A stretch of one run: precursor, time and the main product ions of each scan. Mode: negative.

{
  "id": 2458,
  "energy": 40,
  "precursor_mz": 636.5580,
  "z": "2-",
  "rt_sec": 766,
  "peaks": [[106.9929, 8], [115.9193, 10], [164.0220, 7], [186.6658, 9], [213.0190, 7], [235.2081, 8], [240.2554, 7], [278.9232, 7], [336.3276, 36], [357.7303, 7], [493.5721, 8], [590.5534, 100], [1107.9570, 9], [1158.7567, 9]]
}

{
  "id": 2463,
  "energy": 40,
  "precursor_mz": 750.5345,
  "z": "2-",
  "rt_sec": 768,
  "peaks": [[115.9193, 100], [116.9269, 5], [158.9743, 36], [185.8636, 4], [249.9042, 3], [303.2324, 14], [322.9181, 4], [327.9283, 4], [430.8601, 4], [587.7628, 4], [595.9539, 4], [854.3535, 4], [985.2316, 5]]
}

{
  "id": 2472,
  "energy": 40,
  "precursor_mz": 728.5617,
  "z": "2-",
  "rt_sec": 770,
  "peaks": [[140.0105, 3], [192.4820, 3], [255.6745, 3], [279.2326, 100], [291.3007, 3], [466.3290, 9], [508.8844, 3], [539.8190, 3], [728.5617, 72], [1007.1306, 4]]
}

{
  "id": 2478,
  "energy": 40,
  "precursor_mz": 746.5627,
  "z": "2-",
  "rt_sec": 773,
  "peaks": [[140.0104, 5], [196.0358, 5], [255.2335, 10], [281.2485, 72], [282.2517, 81], [283.2574, 41], [284.2676, 23], [285.2697, 13], [309.2793, 8], [310.2818, 8], [594.4461, 5], [746.5599, 100], [1152.1304, 5], [1238.8057, 5]]
}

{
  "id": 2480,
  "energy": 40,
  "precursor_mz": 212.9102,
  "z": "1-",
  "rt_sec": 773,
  "peaks": [[68.9941, 6], [112.9843, 4], [118.9229, 100], [164.9952, 3], [173.0014, 4], [192.9896, 10], [212.9105, 25]]
}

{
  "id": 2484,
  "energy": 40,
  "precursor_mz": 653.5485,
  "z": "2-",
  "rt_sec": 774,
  "peaks": [[98.7765, 77], [115.9196, 68], [192.4229, 73], [357.5701, 93], [799.9487, 100], [1055.6071, 90]]
}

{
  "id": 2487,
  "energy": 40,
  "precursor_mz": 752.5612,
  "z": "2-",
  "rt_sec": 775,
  "peaks": [[115.9193, 28], [116.9195, 13], [117.9177, 5], [140.0103, 5], [158.9740, 7], [159.9745, 5], [196.0366, 4], [305.2483, 100], [333.2813, 3], [446.3040, 4], [464.3132, 9], [752.5614, 71]]
}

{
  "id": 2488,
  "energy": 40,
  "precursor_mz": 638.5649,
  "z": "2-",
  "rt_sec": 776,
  "peaks": [[98.3558, 7], [135.5056, 8], [200.5044, 6], [203.9791, 7], [265.8717, 8], [289.1729, 8], [338.3342, 17], [465.6369, 8], [589.0377, 9], [592.5596, 100], [940.7999, 8]]
}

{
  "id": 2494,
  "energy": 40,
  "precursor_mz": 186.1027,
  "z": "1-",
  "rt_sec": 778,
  "peaks": [[61.9867, 3], [92.9940, 3], [97.9296, 2], [99.9243, 6], [115.9192, 16], [116.9944, 4], [125.0957, 2], [127.8881, 3], [142.8969, 4], [145.0760, 7], [158.8919, 3], [166.9914, 3], [170.0714, 22], [186.1029, 100]]
}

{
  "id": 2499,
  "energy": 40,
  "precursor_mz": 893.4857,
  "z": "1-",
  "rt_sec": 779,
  "peaks": [[69.0786, 6], [78.9575, 100], [95.1074, 6], [196.0377, 15], [281.2520, 7], [283.2625, 7], [297.6826, 6], [465.1796, 6], [508.9921, 6], [539.2445, 12], [581.2225, 9], [583.2336, 45], [659.2850, 8], [801.4695, 29]]
}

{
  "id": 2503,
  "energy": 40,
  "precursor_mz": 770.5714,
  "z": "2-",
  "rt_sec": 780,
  "peaks": [[140.0099, 6], [281.2479, 52], [309.2795, 100], [478.2899, 3], [770.5699, 71]]
}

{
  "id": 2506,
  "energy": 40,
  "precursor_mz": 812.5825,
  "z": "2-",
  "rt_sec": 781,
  "peaks": [[140.0100, 7], [281.2484, 35], [283.2640, 45], [349.2758, 100], [480.3115, 5], [744.5562, 35], [812.5825, 63]]
}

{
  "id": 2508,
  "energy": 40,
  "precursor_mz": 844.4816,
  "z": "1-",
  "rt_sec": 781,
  "peaks": [[78.9575, 87], [99.9243, 28], [114.9479, 9], [115.9193, 27], [141.9594, 16], [152.9947, 19], [179.8914, 21], [180.8995, 10], [196.8942, 45], [281.2476, 30], [283.2636, 32], [616.8281, 10], [784.4345, 24], [844.4807, 100]]
}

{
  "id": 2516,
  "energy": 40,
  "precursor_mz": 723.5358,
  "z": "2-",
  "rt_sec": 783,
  "peaks": [[99.9243, 6], [115.9193, 100], [116.9273, 4], [158.9744, 34], [226.6814, 3]]
}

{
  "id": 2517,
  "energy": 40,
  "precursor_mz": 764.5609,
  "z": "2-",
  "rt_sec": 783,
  "peaks": [[140.0107, 5], [196.0370, 7], [255.2329, 6], [259.2433, 6], [281.2844, 4], [303.2326, 100], [460.3196, 6], [478.3286, 14], [704.5583, 3], [764.5623, 98]]
}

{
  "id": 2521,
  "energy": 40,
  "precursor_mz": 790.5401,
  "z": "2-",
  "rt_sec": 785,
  "peaks": [[140.0101, 6], [152.9936, 4], [196.0378, 5], [255.2331, 11], [283.2381, 6], [283.2661, 48], [303.2338, 11], [327.2330, 55], [329.2499, 24], [480.3100, 9], [491.2204, 4], [637.0078, 4], [730.5777, 16], [790.5495, 100]]
}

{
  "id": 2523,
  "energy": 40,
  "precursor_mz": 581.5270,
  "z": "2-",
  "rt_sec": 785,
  "peaks": [[94.8455, 52], [119.9068, 43], [169.3772, 46], [188.3593, 41], [200.2004, 43], [276.4399, 44], [297.2906, 63], [366.1432, 50], [432.7592, 49], [535.5173, 100], [1134.9537, 57]]
}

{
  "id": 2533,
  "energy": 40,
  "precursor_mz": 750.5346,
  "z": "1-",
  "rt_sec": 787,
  "peaks": [[78.9573, 3], [99.9244, 3], [115.9193, 100], [158.9744, 23], [303.2340, 6]]
}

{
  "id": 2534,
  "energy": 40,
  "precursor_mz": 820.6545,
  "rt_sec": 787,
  "peaks": [[78.9575, 100], [80.9618, 11], [168.0420, 15], [255.2335, 6], [269.2502, 5], [283.2632, 8], [303.2328, 52], [311.2974, 5], [329.2489, 7], [337.3124, 27], [357.2816, 14], [758.6305, 6], [759.6335, 6], [760.6348, 53]]
}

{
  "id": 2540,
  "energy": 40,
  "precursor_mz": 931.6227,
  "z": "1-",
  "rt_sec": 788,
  "peaks": [[115.9193, 100], [116.9270, 4], [158.9744, 34]]
}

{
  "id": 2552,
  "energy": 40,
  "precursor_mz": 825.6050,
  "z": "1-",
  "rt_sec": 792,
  "peaks": [[137.0227, 8], [152.0098, 10], [167.0342, 17], [173.0594, 5], [182.0569, 6], [201.0543, 5], [204.0416, 10], [218.0578, 9], [219.0660, 20], [233.0824, 4], [287.1268, 4], [793.5785, 33], [810.5797, 7], [825.6050, 100]]
}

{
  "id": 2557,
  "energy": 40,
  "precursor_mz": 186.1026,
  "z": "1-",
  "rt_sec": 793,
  "peaks": [[55.9834, 2], [78.8813, 2], [92.9942, 3], [115.9194, 2], [116.9943, 6], [138.8204, 2], [142.8366, 2], [142.8970, 3], [145.0755, 4], [158.8921, 3], [166.9920, 3], [170.0714, 20], [186.1029, 100]]
}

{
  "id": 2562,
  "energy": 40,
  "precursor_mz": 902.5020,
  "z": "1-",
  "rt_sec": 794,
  "peaks": [[78.9574, 100], [99.9243, 30], [114.9479, 7], [115.9193, 17], [141.9589, 10], [179.8912, 32], [180.8988, 9], [196.8942, 51], [295.3004, 15], [431.2940, 10], [558.2670, 26], [842.4588, 14], [884.4918, 15], [902.5007, 44]]
}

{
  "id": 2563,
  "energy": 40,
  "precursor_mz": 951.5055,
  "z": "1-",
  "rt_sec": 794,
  "peaks": [[78.9575, 100], [139.9068, 6], [155.9016, 5], [170.8886, 4], [187.8915, 10], [196.0375, 7], [295.3003, 6], [492.3454, 17], [493.3482, 14], [549.2684, 7], [551.2794, 10], [567.2775, 17], [595.2706, 48], [859.4922, 21]]
}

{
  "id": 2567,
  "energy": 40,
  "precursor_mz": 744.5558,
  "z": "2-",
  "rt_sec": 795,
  "peaks": [[140.0105, 6], [168.0428, 3], [281.2483, 100], [283.2640, 38], [480.3127, 3], [744.5553, 59], [1029.2198, 3], [1297.0734, 3]]
}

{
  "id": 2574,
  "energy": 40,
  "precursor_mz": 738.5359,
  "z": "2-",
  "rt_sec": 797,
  "peaks": [[115.9193, 100], [158.9744, 42]]
}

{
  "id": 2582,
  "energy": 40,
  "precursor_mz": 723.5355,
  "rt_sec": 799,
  "peaks": [[60.0270, 5], [77.9561, 4], [115.9193, 100], [158.9745, 28], [163.2138, 5], [196.1966, 4], [436.7858, 5], [576.0887, 5]]
}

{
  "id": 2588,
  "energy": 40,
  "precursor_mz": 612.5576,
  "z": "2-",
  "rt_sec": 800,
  "peaks": [[85.8911, 18], [96.5925, 34], [115.9190, 33], [137.2075, 18], [137.6818, 21], [173.6907, 24], [242.6173, 22], [253.9121, 19], [265.2575, 23], [276.9943, 19], [406.9376, 28], [566.5502, 100], [670.8040, 23]]
}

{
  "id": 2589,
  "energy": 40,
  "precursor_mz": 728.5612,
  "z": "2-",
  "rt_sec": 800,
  "peaks": [[140.0108, 5], [196.0370, 3], [255.2333, 25], [281.2481, 19], [309.2797, 100], [436.2850, 6], [728.5619, 73]]
}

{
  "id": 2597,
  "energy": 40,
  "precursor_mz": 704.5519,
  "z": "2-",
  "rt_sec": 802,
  "peaks": [[115.9190, 5], [140.0110, 4], [196.0373, 3], [255.2333, 67], [256.2365, 68], [257.2394, 25], [268.2730, 2], [283.2635, 7], [284.2669, 8], [285.2679, 3], [336.6430, 2], [465.3181, 3], [466.3214, 3], [704.5534, 100]]
}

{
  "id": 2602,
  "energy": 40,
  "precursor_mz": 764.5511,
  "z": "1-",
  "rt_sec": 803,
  "peaks": [[115.9193, 100], [116.9271, 4], [158.9744, 27]]
}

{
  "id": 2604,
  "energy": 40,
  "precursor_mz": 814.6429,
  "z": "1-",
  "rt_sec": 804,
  "peaks": [[71.0122, 51], [79.9127, 12], [89.0229, 36], [101.0229, 20], [115.9195, 15], [119.0334, 25], [168.1586, 13], [257.0047, 13], [350.3440, 18], [387.9163, 12], [398.2620, 15], [510.6500, 14], [606.5859, 58], [768.6407, 100]]
}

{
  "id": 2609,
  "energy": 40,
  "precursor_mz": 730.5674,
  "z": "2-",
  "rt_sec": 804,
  "peaks": [[140.0102, 6], [196.0373, 3], [255.2326, 3], [281.2480, 66], [282.2516, 75], [283.2548, 33], [284.2664, 4], [309.2808, 6], [310.2826, 6], [311.2849, 4], [464.3056, 3], [465.3176, 5], [466.3192, 3], [730.5684, 100]]
}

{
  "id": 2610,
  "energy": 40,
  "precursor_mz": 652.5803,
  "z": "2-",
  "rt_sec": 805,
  "peaks": [[95.3828, 4], [135.3830, 4], [137.7853, 4], [321.8969, 4], [328.0340, 4], [334.4787, 4], [351.3486, 12], [352.3514, 6], [353.5065, 5], [558.5501, 5], [605.5699, 6], [606.5751, 100], [1162.7561, 5], [1169.1379, 6]]
}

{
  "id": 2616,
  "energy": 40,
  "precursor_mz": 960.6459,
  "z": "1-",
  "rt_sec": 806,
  "peaks": [[78.9574, 23], [99.9238, 3], [115.9193, 100], [158.9745, 27], [283.2401, 5], [327.2333, 20], [365.3429, 13], [900.6489, 25]]
}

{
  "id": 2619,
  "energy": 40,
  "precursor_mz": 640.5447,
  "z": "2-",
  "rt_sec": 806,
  "peaks": [[96.5933, 100], [155.0979, 44], [199.5891, 43], [216.1592, 45], [237.2142, 53], [244.9465, 43], [345.4212, 53], [514.7199, 52]]
}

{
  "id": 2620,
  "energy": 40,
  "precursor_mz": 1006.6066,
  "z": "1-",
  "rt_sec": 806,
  "peaks": [[78.9574, 49], [89.9242, 15], [90.9223, 39], [90.9319, 100], [91.9298, 87], [93.9455, 16], [107.9248, 25], [109.9405, 22], [147.9199, 10], [149.9356, 77], [192.9285, 31], [193.9261, 57], [616.3430, 12], [900.5810, 24]]
}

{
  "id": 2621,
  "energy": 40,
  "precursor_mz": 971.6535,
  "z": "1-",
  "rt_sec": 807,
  "peaks": [[99.9243, 3], [115.9193, 100], [158.9744, 31]]
}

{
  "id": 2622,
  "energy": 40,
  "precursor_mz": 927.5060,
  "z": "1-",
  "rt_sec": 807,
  "peaks": [[78.9575, 100], [112.9838, 15], [458.0761, 8], [492.3467, 9], [492.7190, 9], [493.3492, 15], [549.2680, 8], [551.2780, 16], [567.2697, 18], [593.2335, 8], [595.2683, 39], [752.9535, 8], [835.4927, 21], [890.3656, 9]]
}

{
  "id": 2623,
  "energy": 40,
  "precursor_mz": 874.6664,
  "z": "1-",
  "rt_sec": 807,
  "peaks": [[61.9868, 100], [78.9575, 10], [168.0418, 3], [797.6630, 7]]
}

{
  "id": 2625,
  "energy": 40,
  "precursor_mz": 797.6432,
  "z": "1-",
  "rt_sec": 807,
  "peaks": [[78.9575, 100], [168.0422, 21]]
}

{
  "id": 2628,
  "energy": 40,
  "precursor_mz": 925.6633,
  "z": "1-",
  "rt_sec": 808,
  "peaks": [[68.9940, 18], [78.9574, 18], [112.9843, 100], [164.2118, 7], [185.0921, 7], [244.1558, 8], [277.1343, 8], [575.7154, 8], [866.1901, 9]]
}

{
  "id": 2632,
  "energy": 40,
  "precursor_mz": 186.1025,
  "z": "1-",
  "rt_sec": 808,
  "peaks": [[92.9945, 4], [116.9941, 7], [142.8977, 10], [147.0052, 4], [158.8918, 10], [166.9913, 5], [170.0716, 16], [186.1027, 100]]
}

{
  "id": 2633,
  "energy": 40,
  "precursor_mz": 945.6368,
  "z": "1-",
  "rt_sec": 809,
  "peaks": [[115.9193, 100], [116.9272, 3], [158.9744, 28]]
}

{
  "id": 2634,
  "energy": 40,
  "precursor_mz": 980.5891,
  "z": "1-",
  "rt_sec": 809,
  "peaks": [[78.9575, 48], [89.9241, 17], [90.9221, 42], [90.9319, 90], [91.9299, 65], [93.9456, 18], [107.9250, 30], [109.9405, 17], [146.9225, 13], [149.9357, 100], [192.9282, 31], [193.9263, 59], [590.3296, 14], [874.5627, 23]]
}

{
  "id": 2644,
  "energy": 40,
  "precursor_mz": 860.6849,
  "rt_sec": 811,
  "peaks": [[78.9575, 33], [168.0421, 7], [255.2330, 11], [283.2643, 36], [309.2800, 100], [337.3125, 9], [508.3401, 3], [800.6204, 73]]
}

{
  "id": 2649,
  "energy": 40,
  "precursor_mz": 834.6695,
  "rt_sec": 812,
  "peaks": [[78.9575, 79], [80.9618, 9], [168.0423, 14], [169.0453, 3], [170.0465, 3], [255.2330, 17], [283.2642, 100], [311.2953, 13], [773.6428, 5], [774.6166, 70]]
}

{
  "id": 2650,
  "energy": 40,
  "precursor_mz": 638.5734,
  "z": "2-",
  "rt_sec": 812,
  "peaks": [[182.4138, 6], [293.2847, 8], [319.8545, 6], [336.3275, 22], [341.4392, 6], [382.0733, 7], [393.7517, 7], [442.3599, 6], [592.5680, 100], [609.9755, 7], [611.5545, 6], [831.4373, 7], [1253.6974, 7]]
}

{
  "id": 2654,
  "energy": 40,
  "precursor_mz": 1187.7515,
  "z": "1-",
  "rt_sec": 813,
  "peaks": [[96.9681, 8], [152.9946, 100], [279.2321, 47], [281.2489, 18], [415.2275, 14], [433.2368, 42], [435.2535, 7], [587.9507, 3], [695.4650, 4], [697.4838, 34], [771.5241, 3], [833.4866, 4], [1056.6066, 3], [1187.7509, 73]]
}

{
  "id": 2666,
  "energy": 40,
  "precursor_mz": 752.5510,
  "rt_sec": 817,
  "peaks": [[115.9193, 100], [158.9744, 24]]
}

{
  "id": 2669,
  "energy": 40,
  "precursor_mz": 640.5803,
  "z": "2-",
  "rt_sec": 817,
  "peaks": [[237.2222, 3], [294.2877, 6], [295.2915, 3], [336.3289, 8], [337.3299, 13], [338.3342, 12], [592.5705, 4], [593.5704, 6], [594.5754, 100]]
}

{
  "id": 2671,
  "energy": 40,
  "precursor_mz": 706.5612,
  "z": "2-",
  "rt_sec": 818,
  "peaks": [[112.9841, 100]]
}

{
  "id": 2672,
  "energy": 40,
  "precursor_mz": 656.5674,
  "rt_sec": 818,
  "peaks": [[61.9868, 100]]
}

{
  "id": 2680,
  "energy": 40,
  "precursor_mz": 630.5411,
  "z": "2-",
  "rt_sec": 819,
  "peaks": [[93.5326, 81], [150.5293, 74], [190.5430, 75], [200.9811, 76], [318.1992, 73], [319.1530, 76], [793.9131, 97], [1102.3523, 100]]
}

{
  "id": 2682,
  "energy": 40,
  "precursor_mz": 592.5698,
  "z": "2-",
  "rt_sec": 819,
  "peaks": [[237.2224, 12], [263.2379, 6], [266.2492, 3], [293.2848, 13], [309.3163, 3], [310.3118, 7], [311.2950, 6], [336.3279, 50], [352.3229, 5], [544.5471, 5], [560.5422, 3], [562.5587, 6], [592.5684, 100]]
}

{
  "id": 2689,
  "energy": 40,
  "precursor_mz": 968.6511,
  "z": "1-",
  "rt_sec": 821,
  "peaks": [[115.9193, 100], [116.9276, 3], [158.9745, 23]]
}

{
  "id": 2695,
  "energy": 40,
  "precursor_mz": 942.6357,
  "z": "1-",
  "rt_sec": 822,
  "peaks": [[115.9193, 100], [116.9271, 3], [158.9744, 24]]
}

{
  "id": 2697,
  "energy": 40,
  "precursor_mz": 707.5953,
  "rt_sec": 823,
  "peaks": [[61.9868, 100]]
}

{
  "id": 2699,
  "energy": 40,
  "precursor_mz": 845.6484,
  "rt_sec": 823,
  "peaks": [[61.9868, 67], [78.9575, 100], [168.0422, 25], [340.3306, 3], [785.6565, 73]]
}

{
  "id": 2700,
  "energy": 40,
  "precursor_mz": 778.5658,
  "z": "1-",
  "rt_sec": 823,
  "peaks": [[99.9242, 3], [115.9193, 100], [116.9270, 3], [158.9744, 24]]
}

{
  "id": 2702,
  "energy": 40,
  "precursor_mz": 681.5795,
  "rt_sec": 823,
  "peaks": [[61.9868, 100]]
}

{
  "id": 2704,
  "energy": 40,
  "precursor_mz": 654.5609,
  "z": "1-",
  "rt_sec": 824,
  "peaks": [[67.6943, 72], [71.6340, 86], [72.5529, 79], [79.8143, 77], [84.6433, 78], [114.6832, 73], [136.7499, 100], [176.4515, 77], [195.0062, 83], [295.1831, 91], [297.5897, 90], [417.2018, 97]]
}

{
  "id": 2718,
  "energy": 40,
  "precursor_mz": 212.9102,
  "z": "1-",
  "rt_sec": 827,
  "peaks": [[68.9941, 6], [112.9844, 3], [116.9945, 4], [118.9229, 100], [144.9894, 6], [152.9950, 3], [164.9961, 6], [172.9863, 4], [173.0014, 5], [192.9897, 16], [193.0083, 5], [212.9104, 26]]
}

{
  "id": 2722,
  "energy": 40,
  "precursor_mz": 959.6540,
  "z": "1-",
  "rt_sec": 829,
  "peaks": [[115.9193, 100], [116.9272, 3], [158.9744, 32]]
}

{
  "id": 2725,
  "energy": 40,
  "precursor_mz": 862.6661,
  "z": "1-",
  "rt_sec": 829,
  "peaks": [[61.9868, 100], [78.9574, 9], [785.6565, 6], [862.6615, 4]]
}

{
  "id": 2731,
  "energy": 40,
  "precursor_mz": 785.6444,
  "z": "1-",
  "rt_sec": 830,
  "peaks": [[78.9575, 100], [168.0422, 19]]
}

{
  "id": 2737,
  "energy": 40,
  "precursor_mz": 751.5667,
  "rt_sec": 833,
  "peaks": [[115.9193, 100], [158.9746, 27]]
}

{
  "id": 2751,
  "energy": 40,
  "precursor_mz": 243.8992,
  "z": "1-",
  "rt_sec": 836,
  "peaks": [[61.9868, 100], [115.9193, 54], [116.9271, 3], [151.9117, 3], [158.9744, 9], [197.9056, 20], [215.8461, 4], [243.8996, 22]]
}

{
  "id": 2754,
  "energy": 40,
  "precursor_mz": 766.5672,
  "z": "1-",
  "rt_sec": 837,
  "peaks": [[99.9243, 4], [115.9193, 100], [116.9271, 3], [158.9744, 24]]
}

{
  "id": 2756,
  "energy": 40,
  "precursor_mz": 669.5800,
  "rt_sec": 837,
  "peaks": [[61.9868, 100]]
}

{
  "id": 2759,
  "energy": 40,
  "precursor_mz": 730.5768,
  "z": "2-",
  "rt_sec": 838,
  "peaks": [[140.0103, 5], [196.0366, 4], [255.2330, 82], [283.2638, 93], [311.2949, 8], [464.3123, 5], [492.3435, 3], [730.5776, 100]]
}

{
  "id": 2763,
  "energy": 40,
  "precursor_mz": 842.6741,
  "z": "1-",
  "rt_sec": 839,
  "peaks": [[59.0123, 28], [71.0123, 41], [85.0281, 7], [89.0229, 32], [101.0229, 32], [113.0231, 13], [115.9196, 8], [119.0335, 14], [179.0552, 9], [353.3436, 7], [378.3762, 18], [634.6166, 56], [634.9543, 8], [796.6700, 100]]
}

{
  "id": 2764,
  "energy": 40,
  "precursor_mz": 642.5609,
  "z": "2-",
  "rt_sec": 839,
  "peaks": [[89.3832, 28], [96.6007, 100], [98.9534, 33], [115.7057, 35], [115.9186, 36], [209.3660, 35], [316.1321, 31], [428.3382, 38], [1169.4080, 38]]
}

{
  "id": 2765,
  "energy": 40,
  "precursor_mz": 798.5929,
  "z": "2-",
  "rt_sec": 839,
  "peaks": [[115.9193, 100], [158.9744, 38], [255.2333, 4], [279.2331, 4], [283.2647, 4], [730.5775, 6]]
}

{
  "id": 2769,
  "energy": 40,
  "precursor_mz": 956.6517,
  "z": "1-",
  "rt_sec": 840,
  "peaks": [[115.9193, 100], [158.9744, 24]]
}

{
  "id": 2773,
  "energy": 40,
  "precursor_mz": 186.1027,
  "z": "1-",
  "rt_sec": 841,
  "peaks": [[61.9868, 6], [99.9244, 6], [100.9443, 3], [115.9194, 43], [116.9194, 3], [116.9273, 2], [116.9941, 6], [142.8969, 4], [145.0764, 5], [158.8923, 4], [166.9912, 4], [170.0715, 19], [186.1028, 100]]
}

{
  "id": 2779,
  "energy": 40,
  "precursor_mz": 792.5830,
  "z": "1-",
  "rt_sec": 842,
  "peaks": [[99.9243, 3], [115.9193, 100], [116.9272, 3], [158.9744, 26]]
}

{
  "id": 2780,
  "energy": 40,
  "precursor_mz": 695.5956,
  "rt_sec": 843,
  "peaks": [[61.9868, 100], [115.9194, 5]]
}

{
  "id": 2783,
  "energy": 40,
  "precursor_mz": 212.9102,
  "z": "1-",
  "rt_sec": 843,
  "peaks": [[68.9942, 4], [112.9845, 4], [116.9945, 4], [118.9228, 100], [164.9962, 4], [192.9899, 8], [212.9104, 24]]
}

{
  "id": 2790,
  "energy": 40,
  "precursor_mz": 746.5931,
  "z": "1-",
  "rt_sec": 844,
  "peaks": [[54.5355, 6], [66.4980, 6], [68.9942, 100], [69.6273, 6], [70.4277, 7], [81.6233, 6], [89.6862, 6], [91.8180, 7], [112.9843, 89], [119.4155, 7], [201.5778, 8], [232.3607, 7], [250.5174, 7], [665.3820, 8]]
}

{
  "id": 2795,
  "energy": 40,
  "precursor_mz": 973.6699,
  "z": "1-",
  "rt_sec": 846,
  "peaks": [[115.9193, 100], [158.9744, 31]]
}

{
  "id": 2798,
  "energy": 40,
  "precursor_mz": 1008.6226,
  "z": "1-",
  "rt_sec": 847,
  "peaks": [[78.9574, 70], [89.9241, 17], [90.9222, 49], [90.9319, 100], [91.9299, 91], [93.9455, 18], [107.9249, 36], [109.9403, 18], [146.9215, 11], [149.9356, 88], [192.9283, 37], [193.9259, 70], [618.3596, 19], [902.5915, 29]]
}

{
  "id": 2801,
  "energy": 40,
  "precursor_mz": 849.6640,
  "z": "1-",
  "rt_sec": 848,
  "peaks": [[78.9575, 100], [168.0420, 25], [799.6732, 56]]
}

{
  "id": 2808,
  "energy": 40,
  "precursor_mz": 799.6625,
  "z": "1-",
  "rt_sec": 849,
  "peaks": [[78.9575, 100], [168.0422, 19], [799.6720, 52]]
}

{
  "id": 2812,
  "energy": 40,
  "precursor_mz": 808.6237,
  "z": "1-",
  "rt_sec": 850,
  "peaks": [[64.0823, 25], [73.9938, 24], [78.9575, 48], [115.9195, 20], [162.9238, 23], [279.2325, 100], [303.2329, 79], [399.8296, 22], [400.2983, 24], [733.3115, 30], [808.6318, 87]]
}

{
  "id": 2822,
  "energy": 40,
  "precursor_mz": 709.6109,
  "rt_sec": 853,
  "peaks": [[61.9868, 100]]
}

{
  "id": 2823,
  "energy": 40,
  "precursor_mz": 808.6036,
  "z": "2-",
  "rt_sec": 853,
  "peaks": [[115.9193, 100], [116.9195, 45], [117.9173, 24], [117.9244, 5], [158.9743, 35], [159.9749, 21], [160.9727, 9], [162.8917, 3], [279.2337, 5], [303.2298, 4], [333.2807, 3], [361.3106, 4]]
}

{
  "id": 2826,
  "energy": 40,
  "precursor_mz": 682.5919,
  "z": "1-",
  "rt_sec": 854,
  "peaks": [[86.4489, 44], [96.5934, 100], [119.7948, 35], [122.7835, 43], [124.9347, 39], [331.1347, 41]]
}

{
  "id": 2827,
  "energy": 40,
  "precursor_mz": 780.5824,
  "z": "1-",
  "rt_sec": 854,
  "peaks": [[115.9193, 100], [158.9745, 24]]
}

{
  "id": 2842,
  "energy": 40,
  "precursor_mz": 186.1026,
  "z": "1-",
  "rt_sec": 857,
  "peaks": [[61.9867, 8], [92.9941, 4], [99.9244, 4], [100.9446, 4], [115.9193, 45], [116.9944, 7], [125.0965, 3], [139.8341, 2], [142.8969, 6], [145.0760, 5], [158.8928, 5], [158.9852, 3], [170.0718, 16], [186.1028, 100]]
}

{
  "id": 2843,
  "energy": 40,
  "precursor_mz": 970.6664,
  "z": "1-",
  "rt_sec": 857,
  "peaks": [[115.9193, 100], [158.9744, 26]]
}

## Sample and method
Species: Mus musculus
MS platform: Thermo Q Exactive Plus Orbitrap
Preparation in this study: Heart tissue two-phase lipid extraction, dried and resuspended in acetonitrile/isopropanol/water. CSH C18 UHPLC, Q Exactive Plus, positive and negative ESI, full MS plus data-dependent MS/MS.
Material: heart
Method: negative ion mode, reversed phase C18
Treatment: transverse aortic constriction
Time: 2 weeks post-surgery
Genotype: Fgf21 floxed control (wild type)
Title: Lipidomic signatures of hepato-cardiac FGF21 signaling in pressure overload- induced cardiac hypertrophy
